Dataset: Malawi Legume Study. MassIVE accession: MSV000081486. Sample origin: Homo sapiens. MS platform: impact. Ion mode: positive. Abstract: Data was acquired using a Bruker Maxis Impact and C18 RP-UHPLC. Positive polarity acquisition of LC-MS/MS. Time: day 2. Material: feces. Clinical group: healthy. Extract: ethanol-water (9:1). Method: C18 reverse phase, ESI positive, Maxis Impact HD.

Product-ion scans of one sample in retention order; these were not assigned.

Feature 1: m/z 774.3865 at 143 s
774.390 62
765.884 12
765.389 13
682.342 27
467.224 11
397.211 13
388.202 12
387.190 48
380.183 12
296.163 29
290.136 13
204.101 17
203.106 100
199.100 12
186.084 18
167.083 14
138.055 14
126.054 11

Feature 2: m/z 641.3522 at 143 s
641.348 59
602.033 8
540.259 9
469.426 8
427.226 14
413.238 32
369.217 11
366.148 10
337.114 12
229.224 8
229.120 16
215.142 100
209.090 10
204.080 9
200.110 8
199.110 24
181.097 8
171.114 10

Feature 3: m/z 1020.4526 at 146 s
1020.453 100
922.226 11
875.902 12
875.399 16
874.394 44
700.873 11
671.318 31
607.250 12
567.230 11
504.215 15
371.193 28
302.132 12
301.135 34
284.098 11
270.146 19
255.109 20
213.124 64
204.086 17

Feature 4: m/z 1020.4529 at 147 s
1020.450 100
875.399 38
874.402 35
874.383 33
671.321 41
605.272 25
504.204 27
384.171 19
371.193 29
366.143 15
353.188 14
301.132 43
273.129 17
213.123 47
204.086 31
199.105 16
169.076 32
138.056 24

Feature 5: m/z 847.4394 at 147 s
847.441 100
831.463 14
779.372 14
603.327 14
585.324 30
486.214 23
454.230 16
415.261 20
372.194 16
367.146 14
346.163 16
314.210 20
302.152 14
284.161 22
245.114 66
201.123 64
173.131 44
126.057 16

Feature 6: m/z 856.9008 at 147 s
854.462 32
735.378 12
581.326 12
456.249 12
386.214 18
385.208 51
367.147 17
366.142 79
366.104 17
270.150 22
226.116 13
215.142 47
204.087 100
199.103 14
186.077 18
181.100 13
139.059 16
138.056 39

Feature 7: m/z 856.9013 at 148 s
708.142 12
683.482 11
553.979 10
545.614 11
483.786 11
409.173 11
398.017 12
386.225 11
385.211 59
367.205 12
366.144 100
288.161 10
284.129 12
215.142 42
204.090 28
186.078 15
168.069 30
138.056 52

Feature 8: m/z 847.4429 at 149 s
847.445 100
604.337 7
603.335 25
585.335 21
486.213 6
472.248 9
416.258 8
415.255 8
385.211 8
371.199 6
346.170 8
314.210 9
246.117 7
245.114 47
215.139 6
201.124 22
199.104 6
173.130 19

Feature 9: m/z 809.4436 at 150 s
809.443 100
807.369 6
595.310 9
581.323 15
504.725 7
383.232 29
367.201 43
366.141 10
296.169 10
286.180 10
216.146 8
215.141 76
201.127 9
199.108 26
171.116 9
169.101 10
168.070 9
138.052 7

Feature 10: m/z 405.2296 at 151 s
383.231 11
368.203 16
367.194 15
365.218 9
359.030 12
357.010 9
278.147 22
270.145 15
241.107 11
229.121 33
215.142 100
201.120 9
199.108 10
181.099 9
171.115 19
150.072 9
141.105 14
128.077 9

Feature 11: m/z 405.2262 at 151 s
368.204 19
367.197 53
346.686 12
298.158 8
291.173 34
286.182 13
278.151 19
229.119 50
216.147 12
215.141 100
201.125 54
200.912 8
199.111 35
181.097 21
171.113 28
169.098 17
141.101 22
102.055 17

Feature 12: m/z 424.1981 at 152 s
424.202 100
402.188 15
399.199 9
366.055 9
363.836 8
321.100 8
310.146 18
291.691 8
288.130 37
288.062 8
279.122 8
265.028 9
253.095 8
239.085 8
221.093 8
171.998 8
136.065 9
118.101 9

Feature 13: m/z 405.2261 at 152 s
383.233 13
368.202 9
367.201 21
339.210 6
298.163 7
291.166 9
278.159 5
268.168 5
229.120 38
216.146 7
215.141 100
201.125 21
199.110 10
181.102 11
171.117 14
169.100 9
153.105 6
116.069 5

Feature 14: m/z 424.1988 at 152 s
424.199 100
405.000 8
354.049 7
337.194 7
310.144 17
307.159 7
298.849 9
290.126 7
289.142 8
288.130 45
279.185 8
267.096 8
266.156 8
262.084 8
247.155 8
204.065 8
185.173 9
172.027 8

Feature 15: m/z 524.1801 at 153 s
522.331 12
508.158 32
507.151 56
468.163 14
442.203 12
428.200 14
427.197 100
426.185 16
426.129 12
425.187 81
342.147 11
314.084 13
277.118 12
264.147 21
263.138 70
215.145 17
165.067 16
120.080 12

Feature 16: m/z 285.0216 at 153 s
285.024 55
283.143 4
251.112 6
244.005 4
239.140 7
235.092 5
229.101 5
157.016 5
156.012 100
108.044 14
92.049 20

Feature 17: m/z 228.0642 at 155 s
228.066 100
209.045 6
204.967 6
204.013 6
181.949 9
180.967 9
170.041 8
169.086 9
167.098 6
163.004 6
160.039 7
149.059 8
148.978 8
147.121 10
122.089 9
105.031 10
86.096 6
76.021 7

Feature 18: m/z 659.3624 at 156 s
659.364 47
473.258 6
387.228 7
374.195 8
286.179 12
274.149 13
273.146 100
204.087 6
187.110 13
176.094 9
159.114 16

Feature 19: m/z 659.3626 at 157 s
659.364 73
656.343 6
387.228 15
374.194 15
374.161 4
366.136 4
286.178 7
274.150 17
273.146 100
201.124 6
187.108 9
176.095 6
171.111 5
159.113 17
144.065 4

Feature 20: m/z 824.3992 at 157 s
772.471 14
771.479 15
670.845 14
545.307 30
512.201 22
395.228 19
367.152 23
366.149 51
294.183 27
217.120 31
205.089 13
204.086 56
199.109 19
186.080 27
181.096 14
168.068 32
138.058 100
126.054 37

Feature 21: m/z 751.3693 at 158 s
751.366 13
670.344 14
546.299 11
545.297 20
368.145 5
367.145 21
366.142 100
312.196 6
294.182 6
204.089 59
199.110 9
186.078 18
181.102 19
168.066 26
144.069 11
139.059 7
138.055 67
126.057 15

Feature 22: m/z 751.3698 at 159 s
671.831 7
670.835 6
670.348 8
589.818 6
546.295 7
545.293 28
426.243 7
367.144 16
366.142 100
347.194 9
204.089 62
199.105 7
186.077 39
181.097 16
168.065 31
144.066 11
138.057 55
126.054 11

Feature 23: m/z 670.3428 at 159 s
611.824 11
545.298 32
507.132 15
426.174 13
380.239 11
365.133 11
342.134 11
337.104 14
330.238 11
244.131 12
234.115 22
205.093 12
204.089 100
187.142 15
186.079 27
181.094 15
138.057 52
126.058 40

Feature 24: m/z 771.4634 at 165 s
771.467 100
652.407 5
546.303 8
545.294 48
427.216 9
425.269 5
294.184 16
294.144 5
292.106 5
234.109 8
228.135 6
225.033 5
216.103 7
199.183 7
199.110 14
182.104 5
181.100 21
171.115 16

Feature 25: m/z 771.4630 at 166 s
771.462 100
753.450 5
546.291 14
545.297 36
538.360 7
398.242 4
347.194 4
313.207 4
312.198 8
294.187 6
213.122 5
204.089 5
199.185 4
199.109 12
197.131 4
187.147 7
181.099 21
171.115 13

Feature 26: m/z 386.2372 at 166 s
377.236 10
333.131 10
329.947 11
313.198 21
312.194 12
265.091 12
264.144 18
259.125 10
254.243 10
227.176 42
199.182 75
199.111 22
181.100 28
171.106 21
157.139 11
130.070 10
120.067 20
86.097 100

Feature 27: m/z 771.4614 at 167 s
771.470 100
769.378 9
652.406 9
546.294 27
545.295 63
528.280 14
527.281 10
426.233 12
407.264 10
348.200 12
329.186 12
312.185 10
294.185 23
234.111 14
199.111 24
187.147 11
181.100 28
171.116 12

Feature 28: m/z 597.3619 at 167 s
597.359 81
568.782 13
425.281 51
383.228 20
355.236 19
332.129 13
283.197 15
282.085 14
270.148 35
262.124 12
258.196 12
255.111 12
252.130 23
242.149 13
231.146 12
215.140 100
211.145 28
126.056 12

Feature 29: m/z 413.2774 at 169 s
413.276 9
411.679 6
343.010 6
314.029 7
292.911 6
230.161 8
229.157 100
215.109 5
201.129 6
186.140 6
186.103 5
185.132 13
181.109 6
178.089 5
168.068 5
157.129 10
140.054 5
116.073 12

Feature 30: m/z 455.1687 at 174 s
433.090 5
333.108 15
332.100 100
314.092 6
272.093 4
260.078 6
229.066 7
172.082 5
165.076 8
164.071 15
140.065 10
136.079 5

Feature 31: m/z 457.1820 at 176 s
457.182 10
334.107 8
333.104 22
332.101 100
314.089 13
286.090 5
272.084 8
271.085 4
233.147 5
229.075 5
228.086 12
172.086 5
164.073 18
136.075 7

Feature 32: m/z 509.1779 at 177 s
507.522 14
459.159 19
399.709 10
337.103 12
331.392 11
315.136 15
302.123 16
301.119 86
301.066 12
283.106 32
264.098 11
255.116 100
246.116 14
242.103 11
230.084 11
228.084 11
227.095 10
86.095 10

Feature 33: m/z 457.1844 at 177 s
457.178 9
333.106 15
332.102 100
314.091 9
272.081 5
228.077 6
172.088 5
164.073 6
136.078 12

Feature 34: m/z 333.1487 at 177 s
331.138 13
321.124 9
301.119 27
255.117 24
255.051 12
232.068 12
200.149 11
191.039 11
187.112 12
176.999 9
165.032 9
164.071 11
158.097 8
149.061 100
136.078 9
115.059 11
84.076 13
76.019 10

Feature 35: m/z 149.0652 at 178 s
132.102 34
130.091 22
126.974 33
122.021 19
117.016 38
109.100 38
106.036 19
105.033 100

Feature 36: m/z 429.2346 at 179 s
427.217 15
427.182 13
427.156 12
426.147 10
355.204 27
303.139 12
294.226 10
231.173 38
217.122 12
214.053 11
197.129 14
169.093 14
166.094 12
160.135 100
141.071 11
140.070 13
86.097 50
79.059 12

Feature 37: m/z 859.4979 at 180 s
859.503 100
644.394 18
643.386 42
625.368 25
615.391 15
544.300 15
495.311 16
446.269 14
325.236 14
316.189 14
298.181 24
296.197 28
219.152 23
217.121 20
197.129 53
169.136 27
169.120 14
120.086 16

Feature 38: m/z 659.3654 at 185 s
659.365 100
656.765 18
444.300 18
428.071 17
426.768 19
418.243 18
337.108 24
333.148 29
314.181 21
246.108 41
244.096 24
229.156 46
228.097 46
217.125 24
210.129 21
157.064 26
141.848 18
130.053 21

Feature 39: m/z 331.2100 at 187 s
331.211 100
329.207 9
322.246 7
314.228 7
301.225 7
284.113 6
250.123 7
241.095 9
226.074 8
224.058 7
214.088 6
180.036 6
174.060 8
150.060 6
149.059 11
119.072 6
105.036 11
83.050 7

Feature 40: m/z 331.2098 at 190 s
331.212 100
329.193 11
320.159 3
308.024 5
301.118 7
293.048 3
285.064 3
284.028 3
283.115 3
254.195 3
247.101 3
241.094 4
223.097 3
209.159 3
149.062 30
149.036 3
132.078 3
117.073 3

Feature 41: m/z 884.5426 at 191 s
884.548 100
766.058 12
659.397 13
658.381 22
545.298 13
540.089 11
502.476 13
459.704 11
426.232 14
312.202 14
311.175 10
294.179 12
266.184 17
207.077 15
199.184 14
199.110 38
187.147 16
181.097 27

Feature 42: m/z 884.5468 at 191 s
884.547 100
748.820 6
659.378 9
658.377 15
652.401 8
545.298 14
510.288 7
509.279 9
426.241 11
381.258 6
329.183 13
294.179 10
292.964 6
228.141 10
227.181 8
199.180 7
199.110 17
181.095 20

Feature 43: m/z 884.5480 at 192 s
884.546 100
659.385 13
658.373 27
640.361 11
527.281 9
509.273 8
426.236 15
329.187 11
312.190 11
294.180 13
284.200 7
216.100 8
199.188 11
199.110 17
187.145 7
181.100 30
171.116 9
109.032 8

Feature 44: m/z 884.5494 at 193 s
884.544 100
756.405 11
658.381 35
600.745 10
545.289 17
527.291 11
488.161 10
426.238 12
347.202 15
329.185 17
302.930 10
294.177 19
227.176 24
199.111 29
181.101 13
171.116 34
168.069 13
86.097 14

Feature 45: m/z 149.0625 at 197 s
149.060 100
125.047 11
105.031 21

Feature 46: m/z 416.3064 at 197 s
416.303 100
414.286 23
413.701 13
395.071 10
377.089 8
274.811 10
272.230 11
260.992 9
237.170 8
230.205 11
183.000 8
159.040 10
146.085 8
143.097 11
127.090 11
120.084 10
113.058 8
85.031 10

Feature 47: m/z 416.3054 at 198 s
416.304 100
414.288 25
391.127 10
379.010 9
371.021 9
357.012 10
341.673 9
292.138 10
232.090 9
205.072 8
170.073 8
166.084 9
147.120 13
145.108 10
144.098 9
140.998 9
121.106 12
90.058 11

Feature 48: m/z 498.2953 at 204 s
498.295 42
452.249 9
424.256 12
407.226 5
340.168 16
339.170 100
311.174 10
288.197 16
272.175 6
271.168 34
270.182 9
228.140 9
211.111 27
197.131 24
183.116 25
160.135 19
101.072 33
84.044 12

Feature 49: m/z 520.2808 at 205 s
520.277 100
503.911 10
494.163 10
466.670 9
399.076 12
338.135 9
337.117 9
318.159 11
311.156 11
303.164 16
303.140 8
292.110 8
252.125 8
204.090 8
195.098 10
191.093 10
149.140 8
83.006 9

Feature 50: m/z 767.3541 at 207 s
767.348 68
765.297 12
641.683 11
628.955 14
592.330 11
587.330 11
577.208 10
561.356 12
545.603 11
532.134 11
520.200 33
519.200 100
385.181 17
369.044 12
344.152 11
343.167 41
297.108 11
235.112 10

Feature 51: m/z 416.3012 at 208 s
416.302 100
398.295 7
359.146 7
315.897 7
294.139 16
291.072 7
287.818 6
273.117 7
250.929 7
244.114 6
235.044 7
199.129 6
169.024 6
142.157 7
125.061 13
119.086 13
97.103 7
85.028 6

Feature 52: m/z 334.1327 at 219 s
332.257 41
324.146 29
292.117 19
274.111 37
269.124 18
265.080 24
237.012 19
225.870 27
214.967 18
214.848 20
206.088 55
162.055 42
149.063 100
137.112 24
136.073 51
121.101 19
103.058 19
85.026 19

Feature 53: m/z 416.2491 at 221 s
416.248 100
407.152 13
382.060 12
368.688 10
343.343 14
329.172 11
323.141 10
306.185 11
258.115 10
255.116 15
196.080 13
190.955 11
169.104 11
161.098 18
146.028 10
119.089 9
107.092 13
85.029 15

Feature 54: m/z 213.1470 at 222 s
213.150 100
203.029 5
191.024 9
190.002 9
183.059 13
182.961 6
177.089 5
155.117 10
149.135 8
144.013 7
133.100 10
125.067 8
119.075 9
114.950 9
107.051 9
85.065 7

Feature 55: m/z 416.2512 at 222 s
416.249 100
372.978 6
368.081 8
345.034 6
337.159 7
327.095 7
318.037 6
312.022 6
280.149 7
279.136 6
269.981 7
195.993 6
185.135 13
175.133 8
132.067 7
123.086 7
93.065 7
85.028 21

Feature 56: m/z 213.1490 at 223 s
213.149 100
202.103 12
195.085 6
193.110 7
191.070 7
187.992 10
186.971 7
184.073 15
177.021 6
174.055 6
170.051 9
161.032 16
144.000 6
136.937 6
135.117 8
125.962 11
112.083 9
99.993 12

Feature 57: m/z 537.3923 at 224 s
537.397 100
501.369 24
499.970 8
484.294 10
483.363 11
466.783 9
330.097 13
287.065 9
253.107 12
231.099 10
190.092 8
177.025 12
161.143 8
158.965 8
147.121 8
131.077 9
130.092 8
128.067 9

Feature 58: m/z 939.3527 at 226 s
939.345 24
839.801 11
789.565 11
778.305 19
777.315 31
759.284 11
601.270 28
570.610 11
475.176 50
462.198 12
461.203 18
445.518 11
365.159 11
303.134 28
301.157 13
301.127 15
300.148 24
299.142 100

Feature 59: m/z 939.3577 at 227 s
939.346 12
936.624 8
797.312 8
778.309 9
777.306 27
670.986 9
637.212 9
601.271 10
479.168 9
476.171 14
475.178 55
461.201 19
303.138 12
301.141 10
300.146 31
299.141 100
285.126 20
239.119 12

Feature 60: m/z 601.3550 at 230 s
588.750 7
559.179 7
521.398 14
520.429 7
504.391 47
503.390 100
486.394 10
485.376 31
471.568 7
397.465 7
313.117 6
311.253 7
299.098 6
202.021 6
199.149 8
189.124 9
173.136 7
147.116 11

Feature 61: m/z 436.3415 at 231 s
387.194 66
382.315 100
364.298 98
358.127 70
347.673 58
325.184 50
311.215 50
305.090 72
265.142 54
257.199 56
257.028 86
209.145 68
196.079 56
170.104 54
136.075 70
128.107 52
127.073 54
113.099 56

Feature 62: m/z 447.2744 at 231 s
447.277 100
445.164 11
445.012 5
444.341 6
423.945 5
410.979 6
386.057 6
377.280 5
362.180 8
361.184 6
357.982 6
355.172 8
301.172 5
276.125 7
269.056 5
234.932 6
181.063 5
160.101 8

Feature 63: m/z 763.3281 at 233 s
763.329 100
761.309 28
641.256 13
639.245 42
638.243 16
587.295 16
580.230 12
464.218 18
463.209 27
462.204 32
445.198 15
404.198 14
373.277 21
370.170 12
344.180 36
303.140 26
299.146 58
285.129 23

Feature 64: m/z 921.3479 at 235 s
921.339 87
795.568 13
760.284 12
759.292 34
746.306 16
645.615 11
636.299 13
621.294 11
585.250 11
584.266 42
583.259 100
567.258 11
556.275 15
515.375 11
452.222 11
413.291 11
298.125 14
297.123 66

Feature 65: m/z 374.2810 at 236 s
374.277 8
356.269 27
355.267 100
247.171 5
245.158 4
213.166 8
199.150 5
159.117 7
147.119 7
145.104 6
133.103 4

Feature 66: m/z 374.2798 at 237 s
374.279 5
357.275 4
356.270 29
355.266 100
337.255 6
213.166 7
207.140 5
199.149 5
173.132 6
145.102 5

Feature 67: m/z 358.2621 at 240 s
358.262 100
356.263 38
344.106 7
297.117 7
287.166 14
196.130 9
195.141 8
169.023 6
167.026 7
155.146 9
146.111 10
137.137 19
137.039 7
112.042 11
95.085 20
85.065 7
85.028 10
81.072 9

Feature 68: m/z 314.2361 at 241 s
314.236 100
312.215 10
298.175 5
284.127 6
272.167 5
262.123 6
257.175 6
255.160 15
243.182 6
235.022 5
217.991 5
194.796 6
150.061 5
149.060 85
140.057 6
123.115 5
105.035 18
85.029 39

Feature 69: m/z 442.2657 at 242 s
442.265 100
440.178 14
378.072 8
335.171 8
331.194 10
325.079 10
322.305 10
274.128 11
248.935 10
227.134 10
219.009 9
216.154 9
209.939 8
177.101 8
141.035 8
131.090 8
93.072 9
86.062 9

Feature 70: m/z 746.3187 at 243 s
746.323 19
677.702 11
638.085 9
585.261 12
584.248 23
583.258 100
582.495 9
496.237 10
486.184 10
463.258 10
338.107 14
298.129 13
297.124 50
279.120 18
271.159 14
235.174 12
227.122 17
139.018 10

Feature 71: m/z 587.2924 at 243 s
587.294 53
585.264 11
466.231 12
464.215 23
463.212 27
462.211 61
456.107 12
419.218 12
404.205 15
402.198 13
392.200 9
373.279 10
355.274 17
344.178 21
343.169 100
316.146 9
290.107 9
210.068 9

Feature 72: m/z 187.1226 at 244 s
187.121 100
181.130 6
180.023 8
177.035 13
177.013 6
172.071 10
164.109 10
163.046 6
152.946 5
145.957 7
144.973 6
116.003 6
113.046 6
109.057 9
104.886 8
102.972 8
98.992 10
84.964 12

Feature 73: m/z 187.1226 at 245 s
187.125 100
181.955 6
178.014 6
176.016 9
163.942 11
163.115 8
161.075 9
158.996 8
147.085 6
146.060 7
145.070 8
135.015 11
120.981 9
102.968 7
84.958 10

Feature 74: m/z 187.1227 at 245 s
187.122 100
180.025 6
165.041 7
165.022 4
164.967 10
163.001 7
141.962 6
134.014 4
128.948 4
128.059 5
116.004 5
114.973 4
112.154 9
109.052 7
84.965 11
81.072 4
